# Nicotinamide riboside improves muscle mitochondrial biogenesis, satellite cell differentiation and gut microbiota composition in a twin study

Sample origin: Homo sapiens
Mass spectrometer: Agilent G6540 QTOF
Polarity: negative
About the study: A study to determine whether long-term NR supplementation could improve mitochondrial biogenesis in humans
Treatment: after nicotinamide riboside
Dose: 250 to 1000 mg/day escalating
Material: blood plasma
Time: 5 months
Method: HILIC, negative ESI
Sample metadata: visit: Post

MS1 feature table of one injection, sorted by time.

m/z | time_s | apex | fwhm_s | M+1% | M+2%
334.992 | 328 | 9.1e2 | 11 | - | -
524.997 | 328 | 8.7e2 | 9 | - | -
288.996 | 328 | 8.5e2 | 16 | - | -
256.989 | 328 | 8.4e2 | 10 | - | -
292.985 | 328 | 1.1e3 | 7 | - | -
565.005 | 328 | 9.2e2 | 4 | - | -
312.993 | 328 | 8.5e2 | 7 | - | -
775.011 | 328 | 8.2e2 | 7 | - | -
689.005 | 329 | 8.1e2 | 5 | - | -
362.989 | 329 | 1.1e3 | 4 | - | -
551.001 | 329 | 9.5e2 | 5 | - | -
314.990 | 330 | 8.8e2 | 7 | - | -
300.991 | 331 | 8.8e2 | 5 | - | -
298.994 | 331 | 8.7e2 | 11 | - | -
524.994 | 331 | 8.3e2 | 7 | - | -
191.995 | 331 | 1.1e3 | 2 | - | -
266.990 | 331 | 8.8e2 | 10 | - | -
564.998 | 331 | 8.3e2 | 10 | - | -
118.993 | 336 | 1.2e3 | 6 | - | -
458.990 | 336 | 9.0e2 | 11 | - | -
536.989 | 336 | 9.0e2 | 3 | - | -
406.998 | 337 | 9.3e2 | 5 | - | -
779.009 | 337 | 8.7e2 | 4 | - | -
384.937 | 338 | 1.3e3 | 3 | - | -
520.910 | 338 | 1.3e3 | 2 | - | -
452.923 | 338 | 1.2e3 | 3 | - | -
472.993 | 339 | 1.1e3 | 4 | - | -
315.042 | 339 | 1.1e3 | 7 | - | -
478.996 | 339 | 9.5e2 | 34 | - | -
436.994 | 339 | 9.2e2 | 4 | - | -
306.998 | 340 | 1.2e3 | 2 | - | -
338.994 | 340 | 1.1e3 | 23 | - | -
605.000 | 340 | 1.0e3 | 43 | - | -
482.997 | 340 | 9.2e2 | 10 | - | -
428.996 | 340 | 8.1e2 | 17 | - | -
180.989 | 340 | 1.2e3 | 20 | - | -
451.002 | 340 | 9.8e2 | 6 | - | -
388.992 | 340 | 9.1e2 | 18 | - | -
622.996 | 340 | 8.3e2 | 9 | - | -
755.003 | 340 | 8.1e2 | 35 | - | -
741.006 | 341 | 9.0e2 | 7 | - | -
450.995 | 341 | 8.6e2 | 8 | - | -
550.994 | 341 | 8.1e2 | 14 | - | -
298.994 | 342 | 8.9e2 | 20 | - | -
633.000 | 342 | 8.4e2 | 31 | - | -
268.987 | 342 | 1.2e3 | 23 | - | -
318.986 | 342 | 1.1e3 | 12 | - | -
604.991 | 343 | 8.8e2 | 4 | - | -
368.991 | 343 | 8.8e2 | 11 | - | -
645.008 | 343 | 8.5e2 | 8 | - | -
506.991 | 343 | 8.4e2 | 18 | - | -
382.997 | 343 | 8.4e2 | 13 | - | -
386.996 | 343 | 1.1e3 | 9 | - | -
508.995 | 343 | 9.7e2 | 23 | - | -
514.998 | 343 | 8.9e2 | 50 | - | -
306.994 | 343 | 8.1e2 | 6 | - | -
520.995 | 344 | 8.7e2 | 46 | - | -
576.998 | 345 | 1.0e3 | 9 | - | -
614.999 | 345 | 8.3e2 | 14 | - | -
620.998 | 345 | 8.2e2 | 11 | - | -
729.005 | 345 | 8.2e2 | 20 | - | -
398.993 | 345 | 9.9e2 | 9 | - | -
582.996 | 345 | 8.3e2 | 9 | - | -
324.992 | 346 | 1.1e3 | 8 | - | -
392.985 | 346 | 9.5e2 | 20 | - | -
526.994 | 346 | 9.3e2 | 4 | - | -
226.993 | 346 | 8.9e2 | 10 | - | -
434.998 | 346 | 8.3e2 | 12 | - | -
314.989 | 347 | 1.0e3 | 9 | - | -
250.995 | 347 | 1.0e3 | 19 | - | -
647.003 | 347 | 8.7e2 | 42 | - | -
272.998 | 347 | 1.2e3 | 6 | - | -
518.996 | 347 | 1.2e3 | 25 | - | -
259.000 | 347 | 1.1e3 | 4 | - | -
529.004 | 347 | 1.1e3 | 6 | - | -
418.994 | 347 | 9.5e2 | 10 | - | -
598.994 | 347 | 9.4e2 | 12 | - | -
315.042 | 347 | 9.3e2 | 10 | - | -
596.995 | 347 | 9.3e2 | 3 | - | -
637.002 | 347 | 9.0e2 | 53 | - | -
555.006 | 347 | 8.9e2 | 6 | - | -
552.996 | 347 | 8.6e2 | 31 | - | -
538.994 | 347 | 8.6e2 | 21 | - | -
473.000 | 348 | 1.0e3 | 22 | - | -
394.986 | 348 | 9.4e2 | 13 | - | -
680.999 | 348 | 8.3e2 | 48 | - | -
456.997 | 348 | 8.1e2 | 13 | - | -
390.997 | 348 | 1.2e3 | 34 | - | -
322.995 | 348 | 1.1e3 | 21 | - | -
505.000 | 348 | 1.0e3 | 11 | - | -
611.000 | 348 | 1.0e3 | 36 | - | -
226.995 | 348 | 9.9e2 | 6 | - | -
354.986 | 348 | 9.5e2 | 13 | - | -
480.990 | 348 | 8.8e2 | 11 | - | -
516.999 | 348 | 8.6e2 | 29 | - | -
595.002 | 348 | 8.4e2 | 11 | - | -
350.994 | 349 | 1.0e3 | 20 | - | -
132.868 | 349 | 1.0e3 | 6 | - | -
396.994 | 350 | 9.7e2 | 48 | - | -
410.990 | 350 | 8.8e2 | 6 | - | -
687.002 | 350 | 8.2e2 | 31 | - | -
524.993 | 351 | 9.3e2 | 17 | - | -
256.987 | 351 | 9.1e2 | 21 | - | -
485.000 | 351 | 8.3e2 | 10 | - | -
707.005 | 351 | 8.1e2 | 24 | - | -
318.984 | 351 | 1.1e3 | 5 | - | -
278.988 | 351 | 9.2e2 | 9 | - | -
414.996 | 351 | 8.8e2 | 13 | - | -
833.010 | 351 | 8.6e2 | 7 | - | -
228.992 | 351 | 8.3e2 | 21 | - | -
376.990 | 352 | 1.1e3 | 23 | - | -
619.002 | 352 | 8.5e2 | 18 | - | -
526.995 | 352 | 8.3e2 | 17 | - | -
504.994 | 353 | 9.7e2 | 4 | - | -
562.998 | 353 | 9.4e2 | 44 | - | -
604.998 | 353 | 8.5e2 | 15 | - | -
665.007 | 353 | 8.4e2 | 14 | - | -
332.997 | 353 | 8.5e2 | 25 | - | -
579.003 | 353 | 8.5e2 | 24 | - | -
440.998 | 354 | 1.1e3 | 23 | - | -
635.001 | 354 | 9.1e2 | 13 | - | -
490.995 | 354 | 8.7e2 | 12 | - | -
402.997 | 354 | 8.5e2 | 6 | - | -
470.996 | 354 | 1.0e3 | 45 | - | -
482.996 | 354 | 8.8e2 | 21 | - | -
530.993 | 354 | 8.4e2 | 3 | - | -
268.985 | 355 | 1.0e3 | 7 | - | -
226.992 | 355 | 9.6e2 | 4 | - | -
452.995 | 355 | 8.7e2 | 29 | - | -
534.997 | 356 | 9.5e2 | 18 | - | -
426.989 | 356 | 8.4e2 | 8 | - | -
252.991 | 356 | 8.2e2 | 13 | - | -
344.989 | 356 | 1.0e3 | 7 | - | -
186.038 | 356 | 9.9e2 | 4 | - | -
536.998 | 356 | 9.3e2 | 19 | - | -
486.992 | 356 | 8.9e2 | 5 | - | -
371.000 | 356 | 8.7e2 | 7 | - | -
506.994 | 356 | 8.5e2 | 23 | - | -
135.030 | 357 | 1.1e3 | 12 | - | -
259.001 | 357 | 9.8e2 | 6 | - | -
320.998 | 357 | 9.5e2 | 13 | - | -
511.001 | 357 | 8.7e2 | 34 | - | -
418.995 | 358 | 1.0e3 | 20 | - | -
392.996 | 358 | 8.9e2 | 4 | - | -
372.997 | 358 | 8.8e2 | 20 | - | -
583.001 | 358 | 8.4e2 | 12 | - | -
497.002 | 358 | 8.3e2 | 4 | - | -
575.005 | 358 | 8.1e2 | 6 | - | -
432.997 | 358 | 9.7e2 | 20 | - | -
341.003 | 358 | 9.7e2 | 4 | - | -
600.999 | 359 | 9.1e2 | 21 | - | -
683.006 | 359 | 8.1e2 | 9 | - | -
376.989 | 359 | 1.1e3 | 9 | - | -
366.996 | 359 | 8.7e2 | 7 | - | -
360.989 | 359 | 8.1e2 | 4 | - | -
434.995 | 361 | 9.7e2 | 6 | - | -
426.986 | 361 | 9.3e2 | 2 | - | -
657.003 | 361 | 8.5e2 | 12 | - | -
825.004 | 361 | 8.2e2 | 30 | - | -
523.000 | 361 | 1.0e3 | 34 | - | -
598.997 | 362 | 8.9e2 | 9 | - | -
502.996 | 362 | 8.4e2 | 10 | - | -
574.999 | 362 | 8.1e2 | 7 | - | -
299.919 | 362 | 8.1e2 | 21 | - | -
458.993 | 363 | 1.2e3 | 53 | - | -
300.993 | 363 | 1.2e3 | 39 | - | -
382.998 | 363 | 1.1e3 | 12 | - | -
334.992 | 363 | 1.0e3 | 9 | - | -
422.998 | 363 | 9.2e2 | 29 | - | -
444.986 | 363 | 9.2e2 | 7 | - | -
605.002 | 363 | 8.4e2 | 10 | - | -
360.994 | 363 | 8.3e2 | 9 | - | -
326.991 | 364 | 1.2e3 | 39 | - | -
529.000 | 364 | 1.0e3 | 11 | - | -
394.991 | 364 | 9.7e2 | 9 | - | -
226.994 | 364 | 8.7e2 | 10 | - | -
338.995 | 364 | 8.7e2 | 14 | - | -
532.998 | 364 | 8.5e2 | 24 | - | -
406.997 | 364 | 1.3e3 | 7 | - | -
308.997 | 364 | 1.2e3 | 57 | - | -
472.997 | 364 | 1.0e3 | 6 | - | -
550.997 | 364 | 9.7e2 | 12 | - | -
280.985 | 364 | 9.4e2 | 17 | - | -
594.998 | 364 | 9.3e2 | 23 | - | -
580.994 | 364 | 9.3e2 | 7 | - | -
539.000 | 364 | 9.2e2 | 20 | - | -
352.992 | 364 | 8.8e2 | 12 | - | -
522.993 | 364 | 8.7e2 | 11 | - | -
262.999 | 364 | 8.3e2 | 4 | - | -
508.999 | 365 | 9.8e2 | 7 | - | -
488.995 | 365 | 8.2e2 | 16 | - | -
314.992 | 365 | 9.9e2 | 30 | - | -
663.003 | 365 | 8.2e2 | 17 | - | -
576.998 | 366 | 8.2e2 | 34 | - | -
368.994 | 367 | 8.1e2 | 6 | - | -
356.995 | 367 | 1.2e3 | 31 | - | -
751.005 | 367 | 1.0e3 | 18 | - | -
456.992 | 367 | 8.6e2 | 12 | - | -
501.001 | 369 | 1.1e3 | 4 | - | -
584.998 | 369 | 1.0e3 | 33 | - | -
440.994 | 369 | 9.9e2 | 17 | - | -
504.998 | 369 | 9.6e2 | 26 | - | -
486.990 | 369 | 8.4e2 | 5 | - | -
378.994 | 369 | 8.3e2 | 7 | - | -
256.988 | 369 | 8.1e2 | 11 | - | -
318.989 | 369 | 1.0e3 | 9 | - | -
358.998 | 369 | 1.0e3 | 4 | - | -
350.997 | 369 | 9.1e2 | 6 | - | -
340.996 | 369 | 9.0e2 | 6 | - | -
572.996 | 370 | 1.0e3 | 39 | - | -
484.993 | 370 | 1.1e3 | 4 | - | -
468.990 | 370 | 1.1e3 | 14 | - | -
226.994 | 370 | 9.1e2 | 10 | - | -
394.984 | 370 | 9.1e2 | 10 | - | -
480.992 | 370 | 9.1e2 | 4 | - | -
386.993 | 370 | 8.7e2 | 53 | - | -
473.003 | 370 | 8.4e2 | 5 | - | -
762.991 | 371 | 8.8e2 | 9 | - | -
518.996 | 372 | 8.7e2 | 6 | - | -
723.002 | 372 | 8.4e2 | 17 | - | -
588.996 | 372 | 1.0e3 | 54 | - | -
631.000 | 372 | 8.9e2 | 28 | - | -
554.996 | 372 | 8.4e2 | 16 | - | -
687.007 | 372 | 8.1e2 | 4 | - | -
638.999 | 372 | 8.1e2 | 24 | - | -
523.001 | 373 | 1.0e3 | 9 | - | -
424.992 | 373 | 9.4e2 | 39 | - | -
494.998 | 373 | 8.1e2 | 16 | - | -
230.988 | 373 | 9.0e2 | 39 | - | -
322.992 | 373 | 8.4e2 | 31 | - | -
384.994 | 374 | 9.4e2 | 42 | - | -
768.998 | 374 | 8.1e2 | 25 | - | -
406.991 | 375 | 1.1e3 | 15 | - | -
583.000 | 375 | 8.8e2 | 6 | - | -
414.998 | 375 | 8.7e2 | 7 | - | -
389.000 | 375 | 1.2e3 | 6 | - | -
218.989 | 375 | 1.1e3 | 18 | - | -
490.996 | 375 | 1.1e3 | 35 | - | -
354.996 | 375 | 1.0e3 | 6 | - | -
418.995 | 375 | 9.9e2 | 3 | - | -
259.001 | 375 | 9.3e2 | 11 | - | -
452.995 | 375 | 9.2e2 | 17 | - | -
601.002 | 375 | 8.3e2 | 12 | - | -
390.997 | 376 | 1.2e3 | 24 | - | -
500.994 | 376 | 9.8e2 | 43 | - | -
281.036 | 376 | 9.2e2 | 3 | - | -
651.000 | 376 | 8.6e2 | 37 | - | -
569.002 | 376 | 8.5e2 | 7 | - | -
663.000 | 376 | 8.2e2 | 6 | - | -
306.998 | 376 | 1.0e3 | 21 | - | -
555.003 | 376 | 1.0e3 | 19 | - | -
332.998 | 376 | 9.6e2 | 9 | - | -
487.004 | 376 | 8.6e2 | 4 | - | -
550.995 | 376 | 8.4e2 | 27 | - | -
783.006 | 376 | 8.2e2 | 4 | - | -
358.998 | 377 | 1.1e3 | 6 | - | -
561.001 | 377 | 1.0e3 | 7 | - | -
318.984 | 377 | 9.7e2 | 9 | - | -
330.987 | 377 | 9.4e2 | 4 | - | -
564.999 | 377 | 9.1e2 | 12 | - | -
627.001 | 377 | 9.1e2 | 10 | - | -
430.996 | 377 | 8.6e2 | 28 | - | -
398.994 | 377 | 8.3e2 | 5 | - | -
314.991 | 378 | 9.5e2 | 17 | - | -
334.993 | 378 | 9.2e2 | 9 | - | -
634.999 | 378 | 9.1e2 | 20 | - | -
592.993 | 378 | 8.3e2 | 9 | - | -
415.004 | 378 | 8.1e2 | 5 | - | -
416.998 | 378 | 1.3e3 | 23 | - | -
464.999 | 378 | 9.7e2 | 45 | - | -
338.994 | 378 | 8.9e2 | 13 | - | -
296.998 | 379 | 9.4e2 | 49 | - | -
372.994 | 379 | 9.0e2 | 26 | - | -
709.005 | 379 | 8.6e2 | 19 | - | -
632.997 | 379 | 8.6e2 | 24 | - | -
596.998 | 379 | 8.4e2 | 6 | - | -
292.988 | 380 | 9.6e2 | 6 | - | -
306.995 | 380 | 8.8e2 | 12 | - | -
376.986 | 380 | 9.8e2 | 3 | - | -
528.997 | 380 | 9.1e2 | 7 | - | -
518.997 | 380 | 8.9e2 | 13 | - | -
610.997 | 381 | 8.9e2 | 15 | - | -
262.994 | 381 | 8.9e2 | 19 | - | -
418.991 | 381 | 8.9e2 | 6 | - | -
513.000 | 381 | 8.8e2 | 29 | - | -
637.002 | 381 | 8.6e2 | 45 | - | -
131.046 | 382 | 1.1e3 | 2 | - | -
540.995 | 382 | 1.0e3 | 63 | - | -
382.994 | 382 | 9.1e2 | 13 | - | -
406.996 | 382 | 8.7e2 | 31 | - | -
450.993 | 383 | 9.8e2 | 51 | - | -
420.995 | 383 | 8.1e2 | 20 | - | -
291.084 | 383 | 1.2e3 | 7 | - | -
368.993 | 383 | 1.0e3 | 17 | - | -
640.999 | 383 | 9.2e2 | 37 | - | -
658.997 | 383 | 8.6e2 | 12 | - | -
346.996 | 384 | 9.5e2 | 9 | - | -
611.003 | 384 | 8.2e2 | 6 | - | -
376.991 | 384 | 8.2e2 | 10 | - | -
354.998 | 384 | 8.2e2 | 4 | - | -
348.992 | 384 | 8.1e2 | 5 | - | -
1382.023 | 384 | 1.2e3 | 6 | 117 | 88
1057.999 | 384 | 1.0e3 | 9 | - | -
711.990 | 384 | 9.0e2 | 12 | - | -
392.997 | 384 | 8.7e2 | 10 | - | -
410.994 | 384 | 8.2e2 | 6 | - | -
454.997 | 385 | 9.7e2 | 34 | - | -
220.989 | 385 | 9.7e2 | 13 | - | -
342.999 | 385 | 9.0e2 | 7 | - | -
705.003 | 385 | 8.8e2 | 13 | - | -
296.994 | 385 | 8.8e2 | 5 | - | -
300.007 | 385 | 8.1e2 | 10 | - | -
436.992 | 385 | 8.1e2 | 10 | - | -
400.993 | 386 | 1.2e3 | 37 | - | -
324.994 | 386 | 1.1e3 | 28 | - | -
462.998 | 386 | 9.6e2 | 10 | - | -
318.984 | 386 | 8.8e2 | 8 | - | -
362.991 | 386 | 8.8e2 | 8 | - | -
341.001 | 386 | 8.7e2 | 12 | - | -
342.991 | 387 | 9.2e2 | 9 | - | -
284.997 | 387 | 8.8e2 | 17 | - | -
226.992 | 387 | 8.4e2 | 10 | - | -
350.992 | 388 | 1.2e3 | 34 | - | -
418.998 | 388 | 1.1e3 | 6 | - | -
516.997 | 388 | 8.3e2 | 35 | - | -
408.996 | 389 | 1.1e3 | 12 | - | -
711.000 | 389 | 1.0e3 | 18 | - | -
378.991 | 389 | 9.2e2 | 9 | - | -
434.993 | 390 | 9.8e2 | 21 | - | -
675.004 | 390 | 8.8e2 | 7 | - | -
789.004 | 390 | 8.7e2 | 25 | - | -
811.002 | 390 | 8.6e2 | 7 | - | -
456.996 | 390 | 8.5e2 | 18 | - | -
715.005 | 391 | 1.0e3 | 21 | - | -
254.988 | 391 | 8.6e2 | 5 | - | -
480.988 | 391 | 8.6e2 | 6 | - | -
488.997 | 391 | 8.5e2 | 6 | - | -
294.985 | 391 | 1.0e3 | 14 | - | -
426.994 | 391 | 8.8e2 | 13 | - | -
548.999 | 391 | 8.5e2 | 56 | - | -
506.994 | 391 | 8.3e2 | 15 | - | -
734.981 | 392 | 1.0e3 | 15 | - | -
617.004 | 392 | 8.1e2 | 9 | - | -
408.993 | 392 | 1.0e3 | 34 | - | -
484.992 | 392 | 1.0e3 | 23 | - | -
530.999 | 392 | 9.8e2 | 54 | - | -
605.001 | 392 | 9.0e2 | 20 | - | -
680.995 | 392 | 8.8e2 | 18 | - | -
667.000 | 392 | 8.6e2 | 22 | - | -
619.000 | 392 | 8.5e2 | 24 | - | -
456.991 | 392 | 8.1e2 | 6 | - | -
256.987 | 392 | 8.1e2 | 12 | - | -
466.997 | 393 | 9.1e2 | 40 | - | -
652.996 | 393 | 8.7e2 | 17 | - | -
663.011 | 393 | 8.6e2 | 10 | - | -
492.994 | 393 | 8.3e2 | 24 | - | -
396.993 | 394 | 1.0e3 | 40 | - | -
552.996 | 394 | 8.8e2 | 63 | - | -
391.003 | 394 | 8.5e2 | 9 | - | -
322.994 | 394 | 8.2e2 | 12 | - | -
432.999 | 394 | 1.0e3 | 12 | - | -
384.995 | 394 | 9.0e2 | 22 | - | -
621.007 | 394 | 8.7e2 | 5 | - | -
554.997 | 395 | 1.0e3 | 6 | - | -
486.999 | 395 | 9.8e2 | 17 | - | -
514.999 | 395 | 9.7e2 | 12 | - | -
398.998 | 395 | 9.5e2 | 22 | - | -
410.994 | 395 | 8.6e2 | 15 | - | -
276.996 | 395 | 8.1e2 | 4 | - | -
522.996 | 395 | 1.0e3 | 26 | - | -
383.001 | 395 | 8.6e2 | 5 | - | -
318.984 | 395 | 8.5e2 | 3 | - | -
352.990 | 395 | 8.3e2 | 15 | - | -
334.996 | 396 | 8.5e2 | 16 | - | -
668.996 | 396 | 8.3e2 | 5 | - | -
356.997 | 397 | 1.2e3 | 27 | - | -
376.994 | 397 | 9.6e2 | 5 | - | -
360.998 | 397 | 9.2e2 | 6 | - | -
661.007 | 397 | 8.9e2 | 18 | - | -
416.997 | 397 | 8.8e2 | 10 | - | -
478.996 | 397 | 8.4e2 | 21 | - | -
894.999 | 397 | 8.3e2 | 5 | - | -
186.104 | 397 | 9.2e2 | 5 | - | -
400.994 | 397 | 8.8e2 | 7 | - | -
598.993 | 397 | 8.8e2 | 7 | - | -
300.994 | 397 | 8.8e2 | 24 | - | -
368.985 | 398 | 1.1e3 | 9 | - | -
388.997 | 398 | 9.7e2 | 17 | - | -
805.007 | 398 | 8.7e2 | 13 | - | -
753.002 | 398 | 8.3e2 | 9 | - | -
392.996 | 398 | 8.2e2 | 13 | - | -
681.004 | 398 | 1.0e3 | 9 | - | -
391.000 | 398 | 9.8e2 | 4 | - | -
414.999 | 398 | 8.4e2 | 23 | - | -
341.002 | 399 | 8.3e2 | 4 | - | -
230.989 | 400 | 1.0e3 | 7 | - | -
376.988 | 400 | 1.0e3 | 7 | - | -
502.996 | 400 | 9.4e2 | 6 | - | -
452.996 | 400 | 9.0e2 | 13 | - | -
436.994 | 400 | 9.3e2 | 5 | - | -
